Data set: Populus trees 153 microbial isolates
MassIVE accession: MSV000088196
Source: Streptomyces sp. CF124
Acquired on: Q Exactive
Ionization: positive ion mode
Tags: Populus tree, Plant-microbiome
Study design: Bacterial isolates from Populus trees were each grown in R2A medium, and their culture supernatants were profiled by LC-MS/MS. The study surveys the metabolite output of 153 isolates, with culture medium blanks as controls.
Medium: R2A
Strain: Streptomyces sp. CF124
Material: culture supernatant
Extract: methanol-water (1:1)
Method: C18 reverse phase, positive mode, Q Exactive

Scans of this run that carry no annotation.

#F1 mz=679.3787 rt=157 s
168.102(143)
180.113(109)
201.123(139)
279.145(1000)
280.149(82)
283.129(73)
401.240(49)
479.262(127)
679.379(173)

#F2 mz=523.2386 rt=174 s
423.222(1000)
424.225(131)
523.237(122)

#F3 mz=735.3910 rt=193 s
201.124(40)
209.163(383)
309.179(244)
336.192(63)
391.269(77)
405.212(396)
409.280(108)
491.284(49)
505.228(133)
509.295(100)
590.316(71)
591.323(48)
673.391(889)
674.394(185)
691.401(1000)
692.404(219)

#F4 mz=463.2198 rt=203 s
198.149(43)
243.088(168)
244.096(581)
362.135(83)
378.154(393)
379.162(1000)
380.165(111)

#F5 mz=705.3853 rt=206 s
201.124(110)
206.118(266)
277.155(50)
305.150(1000)
306.153(94)
401.240(40)

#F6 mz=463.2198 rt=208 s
100.040(43)
120.081(43)
165.103(43)
166.087(72)
186.055(41)
191.082(64)
201.123(200)
227.103(49)
243.088(159)
244.096(670)
245.100(59)
283.129(111)
304.166(82)
332.161(95)
358.198(49)
362.135(68)
375.156(222)
378.154(185)
379.162(1000)
380.165(120)
399.240(63)
417.250(95)
445.245(51)
446.157(61)

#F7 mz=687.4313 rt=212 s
170.154(106)
185.129(168)
201.123(217)
219.134(170)
269.186(1000)
270.190(79)
283.129(47)
301.140(55)
419.250(236)

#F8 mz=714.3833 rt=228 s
229.134(173)
300.171(79)
328.166(1000)
329.169(101)
714.384(46)

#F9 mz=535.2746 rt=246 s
209.163(138)
235.142(114)
237.121(67)
279.168(80)
305.111(167)
390.201(128)
391.208(99)
473.274(1000)
474.277(180)
491.285(528)
492.288(99)

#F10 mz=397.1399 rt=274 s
297.158(80)
369.145(1000)
370.148(108)
397.140(718)

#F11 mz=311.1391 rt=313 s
293.129(1000)
294.132(119)
311.139(217)

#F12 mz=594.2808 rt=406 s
155.011(40)
234.977(54)
291.003(125)
299.258(1000)
300.262(143)
309.014(43)

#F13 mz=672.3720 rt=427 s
155.011(46)
162.076(694)
339.290(1000)
340.293(131)
475.283(103)
